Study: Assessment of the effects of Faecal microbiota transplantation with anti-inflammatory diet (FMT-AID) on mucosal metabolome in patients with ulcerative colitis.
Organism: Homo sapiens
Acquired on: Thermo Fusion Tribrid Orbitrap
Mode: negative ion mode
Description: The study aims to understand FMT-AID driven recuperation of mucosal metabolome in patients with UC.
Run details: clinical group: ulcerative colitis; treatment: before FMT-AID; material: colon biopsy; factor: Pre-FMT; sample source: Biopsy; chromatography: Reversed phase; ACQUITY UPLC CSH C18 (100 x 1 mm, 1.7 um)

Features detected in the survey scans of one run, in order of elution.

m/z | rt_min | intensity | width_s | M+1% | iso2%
492.3097 | 11.77 | 1.7e4 | 11 | - | -
155.0016 | 11.77 | 1.6e4 | 144 | - | -
592.2568 | 11.77 | 1.2e4 | 11 | - | -
401.1483 | 11.77 | 1.2e4 | 9 | - | -
175.0782 | 11.77 | 1.1e4 | 14 | - | -
182.0458 | 11.77 | 1.1e4 | 116 | - | -
550.3153 | 11.77 | 9.7e3 | 37 | - | -
597.4852 | 11.77 | 9.4e3 | 18 | - | -
328.1622 | 11.80 | 2.7e4 | 43 | - | -
412.1925 | 11.80 | 2.5e4 | 12 | - | -
393.2407 | 11.80 | 1.7e4 | 21 | - | -
196.9219 | 11.80 | 1.2e4 | 32 | - | -
174.9819 | 11.80 | 1.1e4 | 53 | - | -
253.2174 | 11.80 | 1.1e4 | 7 | - | -
399.1849 | 11.80 | 1.0e4 | 39 | - | -
159.9792 | 11.80 | 7.6e3 | 39 | - | -
571.2891 | 11.83 | 5.1e4 | 44 | - | -
148.9187 | 11.83 | 4.6e4 | 41 | - | -
102.9333 | 11.83 | 3.8e4 | 36 | - | -
160.9768 | 11.83 | 2.4e4 | 57 | - | -
441.1267 | 11.83 | 2.2e4 | 25 | - | -
455.1425 | 11.83 | 1.8e4 | 25 | - | -
506.3254 | 11.83 | 1.4e4 | 16 | - | -
197.0092 | 11.83 | 1.2e4 | 80 | - | -
207.0123 | 11.83 | 1.1e4 | 57 | - | -
548.2986 | 11.83 | 1.0e4 | 14 | - | -
544.2676 | 11.83 | 9.8e3 | 23 | - | -
371.1901 | 11.83 | 9.7e3 | 16 | - | -
150.9343 | 11.83 | 8.6e3 | 20 | - | -
83.9307 | 11.83 | 8.5e3 | 32 | - | -
379.1562 | 11.86 | 8.0e4 | 28 | 19 | -
429.1952 | 11.86 | 5.2e4 | 14 | 27 | -
552.3675 | 11.86 | 4.4e4 | 18 | - | -
620.2926 | 11.86 | 3.7e4 | 133 | - | -
450.2992 | 11.86 | 3.3e4 | 18 | - | -
407.1876 | 11.86 | 2.5e4 | 30 | - | -
537.3261 | 11.86 | 2.4e4 | 135 | - | -
621.3066 | 11.86 | 1.5e4 | 50 | - | -
246.9366 | 11.86 | 1.4e4 | 39 | - | -
223.1105 | 11.86 | 1.2e4 | 55 | - | -
499.2930 | 11.86 | 1.1e4 | 44 | - | -
596.2928 | 11.86 | 1.0e4 | 20 | - | -
438.2710 | 11.86 | 1.0e4 | 34 | - | -
194.9243 | 11.89 | 8.8e4 | 36 | - | -
393.1719 | 11.89 | 5.8e4 | 30 | 24 | -
322.8869 | 11.89 | 5.6e4 | 28 | - | -
365.1405 | 11.89 | 3.2e4 | 34 | - | -
302.6336 | 11.89 | 2.6e4 | 23 | - | -
226.9661 | 11.89 | 2.4e4 | 48 | - | -
419.2399 | 11.89 | 2.3e4 | 18 | - | -
148.9389 | 11.89 | 2.1e4 | 37 | - | -
174.9606 | 11.89 | 1.8e4 | 20 | - | -
434.8720 | 11.89 | 1.5e4 | 34 | - | -
68.9955 | 11.89 | 1.5e4 | 53 | - | -
447.1437 | 11.89 | 1.1e4 | 21 | - | -
474.1923 | 11.89 | 1.0e4 | 14 | - | -
243.0333 | 11.89 | 1.0e4 | 27 | - | -
469.1581 | 11.89 | 9.2e3 | 11 | - | -
244.9479 | 11.89 | 8.9e3 | 50 | - | -
243.9470 | 11.92 | 2.7e4 | 57 | - | -
172.9579 | 11.92 | 2.6e4 | 12 | - | -
194.9059 | 11.92 | 2.5e4 | 59 | - | -
262.9119 | 11.92 | 2.5e4 | 34 | - | -
464.3148 | 11.92 | 2.4e4 | 12 | - | -
324.8825 | 11.92 | 2.4e4 | 27 | - | -
100.9350 | 11.92 | 2.0e4 | 52 | - | -
100.9220 | 11.92 | 1.7e4 | 44 | - | -
104.9288 | 11.92 | 1.7e4 | 36 | - | -
218.9635 | 11.92 | 1.6e4 | 14 | - | -
115.9065 | 11.92 | 1.6e4 | 41 | - | -
307.0284 | 11.92 | 1.5e4 | 23 | - | -
333.1355 | 11.92 | 1.5e4 | 27 | - | -
208.9216 | 11.92 | 1.5e4 | 27 | - | -
288.9367 | 11.92 | 1.5e4 | 34 | - | -
502.8597 | 11.92 | 1.4e4 | 37 | - | -
427.1111 | 11.92 | 1.3e4 | 18 | - | -
174.9301 | 11.92 | 1.2e4 | 62 | - | -
117.9189 | 11.95 | 7.1e4 | 43 | - | -
133.9234 | 11.95 | 5.2e4 | 50 | - | -
91.0131 | 11.95 | 3.1e4 | 43 | - | -
100.9446 | 11.95 | 1.7e4 | 52 | - | -
130.9606 | 11.95 | 1.7e4 | 43 | - | -
115.9343 | 11.95 | 1.6e4 | 50 | - | -
130.9273 | 11.95 | 1.6e4 | 41 | - | -
134.9217 | 11.95 | 1.4e4 | 53 | - | -
218.9724 | 11.95 | 1.1e4 | 20 | - | -
188.0104 | 11.95 | 1.0e4 | 23 | - | -
245.0490 | 11.95 | 9.9e3 | 20 | - | -
308.9071 | 11.95 | 9.3e3 | 14 | - | -
140.0352 | 11.95 | 8.6e3 | 18 | - | -
257.0491 | 11.95 | 8.6e3 | 27 | - | -
154.9327 | 11.98 | 8.6e4 | 14 | - | -
134.8751 | 11.98 | 7.3e4 | 11 | - | -
200.9196 | 11.98 | 6.1e4 | 12 | - | -
266.9103 | 11.98 | 5.9e4 | 12 | - | -
156.9296 | 11.98 | 4.8e4 | 12 | - | -
188.8938 | 11.98 | 4.6e4 | 12 | - | -
202.9184 | 11.98 | 4.2e4 | 14 | - | -
190.8908 | 11.98 | 4.1e4 | 12 | - | -
110.9428 | 11.98 | 3.9e4 | 14 | - | -
328.8808 | 11.98 | 3.4e4 | 12 | - | -
268.9071 | 11.98 | 3.3e4 | 14 | - | -
158.9284 | 11.98 | 3.3e4 | 12 | - | -
144.9039 | 11.98 | 3.3e4 | 12 | - | -
146.9009 | 11.98 | 3.2e4 | 11 | - | -
367.1586 | 11.98 | 2.7e4 | 32 | - | -
256.8814 | 11.98 | 2.4e4 | 12 | - | -
258.8784 | 11.98 | 2.2e4 | 12 | - | -
270.9060 | 11.98 | 2.2e4 | 14 | - | -
182.8608 | 11.98 | 2.0e4 | 14 | - | -
100.9258 | 11.98 | 1.8e4 | 59 | - | -
159.9468 | 11.98 | 1.7e4 | 37 | - | -
192.8898 | 11.98 | 1.7e4 | 11 | - | -
115.9230 | 11.98 | 1.7e4 | 46 | - | -
330.8776 | 11.98 | 1.6e4 | 12 | - | -
140.8678 | 11.98 | 1.5e4 | 12 | - | -
336.8947 | 11.98 | 1.4e4 | 12 | - | -
526.3056 | 11.98 | 1.4e4 | 52 | - | -
318.8519 | 11.98 | 1.3e4 | 9 | - | -
278.8749 | 11.98 | 1.1e4 | 12 | - | -
117.9362 | 11.98 | 1.0e4 | 34 | - | -
606.2746 | 11.98 | 1.0e4 | 14 | - | -
338.8933 | 11.98 | 9.8e3 | 9 | - | -
168.8362 | 12.01 | 9.0e4 | 21 | - | -
178.8650 | 12.01 | 8.1e4 | 14 | - | -
136.8721 | 12.01 | 7.6e4 | 11 | - | -
102.9318 | 12.01 | 7.3e4 | 44 | - | -
182.8589 | 12.01 | 3.9e4 | 11 | - | -
390.8744 | 12.01 | 3.0e4 | 30 | - | -
138.8691 | 12.01 | 2.8e4 | 12 | - | -
334.8978 | 12.01 | 2.6e4 | 14 | - | -
184.8579 | 12.01 | 2.4e4 | 11 | - | -
138.8708 | 12.01 | 2.3e4 | 12 | - | -
287.6119 | 12.01 | 2.1e4 | 21 | - | -
130.9469 | 12.01 | 2.0e4 | 36 | - | -
402.8852 | 12.01 | 1.7e4 | 11 | - | -
174.8273 | 12.01 | 1.7e4 | 21 | - | -
396.8682 | 12.01 | 1.6e4 | 11 | - | -
324.8689 | 12.01 | 1.2e4 | 7 | - | -
392.8700 | 12.01 | 1.2e4 | 34 | - | -
332.8766 | 12.01 | 1.2e4 | 7 | - | -
176.8260 | 12.01 | 1.1e4 | 21 | - | -
303.1354 | 12.01 | 1.1e4 | 21 | - | -
460.8575 | 12.01 | 8.9e3 | 12 | - | -
172.8302 | 12.04 | 7.2e4 | 16 | - | -
260.9164 | 12.04 | 6.4e4 | 43 | - | -
244.9716 | 12.04 | 5.3e4 | 21 | - | -
172.8320 | 12.04 | 2.4e4 | 27 | - | -
142.9289 | 12.04 | 1.7e4 | 78 | - | -
156.9964 | 12.04 | 1.5e4 | 41 | - | -
136.8944 | 12.04 | 1.4e4 | 57 | - | -
414.8899 | 12.04 | 1.3e4 | 30 | - | -
257.9191 | 12.04 | 1.1e4 | 53 | - | -
245.5649 | 12.04 | 8.6e3 | 23 | - | -
232.0004 | 12.04 | 8.5e3 | 16 | - | -
328.9039 | 12.07 | 4.2e4 | 36 | - | -
166.9941 | 12.07 | 3.7e4 | 25 | - | -
174.8290 | 12.07 | 3.2e4 | 20 | - | -
130.9410 | 12.07 | 1.5e4 | 20 | - | -
182.9000 | 12.07 | 1.5e4 | 52 | - | -
570.8472 | 12.07 | 1.3e4 | 39 | - | -
250.8876 | 12.07 | 1.1e4 | 34 | - | -
464.8785 | 12.07 | 1.0e4 | 23 | - | -
506.1967 | 12.07 | 1.0e4 | 9 | - | -
115.9569 | 12.07 | 8.6e3 | 14 | - | -
154.9741 | 12.10 | 6.1e4 | 41 | - | -
260.9023 | 12.10 | 3.8e4 | 46 | - | -
145.9235 | 12.10 | 3.4e4 | 84 | - | -
458.8617 | 12.10 | 2.2e4 | 28 | - | -
224.0619 | 12.10 | 2.0e4 | 25 | - | -
100.9451 | 12.10 | 1.7e4 | 25 | - | -
294.8854 | 12.10 | 1.7e4 | 62 | - | -
112.9716 | 12.10 | 1.5e4 | 52 | - | -
394.8917 | 12.10 | 1.5e4 | 43 | - | -
240.0751 | 12.10 | 1.5e4 | 21 | - | -
188.9028 | 12.10 | 1.5e4 | 41 | - | -
174.9606 | 12.10 | 1.3e4 | 18 | - | -
262.0700 | 12.10 | 1.2e4 | 18 | - | -
246.0625 | 12.10 | 1.2e4 | 30 | - | -
395.9088 | 12.10 | 1.1e4 | 23 | - | -
526.8489 | 12.10 | 1.1e4 | 27 | - | -
126.9791 | 12.10 | 1.0e4 | 32 | - | -
254.0725 | 12.10 | 1.0e4 | 18 | - | -
316.1351 | 12.10 | 1.0e4 | 16 | - | -
644.8516 | 12.10 | 9.2e3 | 37 | - | -
440.8890 | 12.12 | 6.6e4 | 41 | - | -
246.0750 | 12.12 | 6.1e4 | 25 | 23 | -
231.0516 | 12.12 | 4.8e4 | 30 | 26 | -
185.0383 | 12.12 | 4.0e4 | 23 | - | -
270.9709 | 12.12 | 3.6e4 | 20 | - | -
204.9566 | 12.12 | 2.2e4 | 32 | - | -
396.8912 | 12.12 | 2.1e4 | 32 | - | -
238.0776 | 12.12 | 2.1e4 | 28 | - | -
330.8993 | 12.12 | 1.5e4 | 34 | - | -
248.0725 | 12.12 | 1.4e4 | 23 | - | -
266.0532 | 12.12 | 1.4e4 | 18 | - | -
396.8771 | 12.12 | 1.1e4 | 25 | - | -
398.8868 | 12.12 | 9.1e3 | 16 | - | -
181.9766 | 12.12 | 8.3e3 | 18 | - | -
638.8346 | 12.12 | 8.0e3 | 18 | - | -
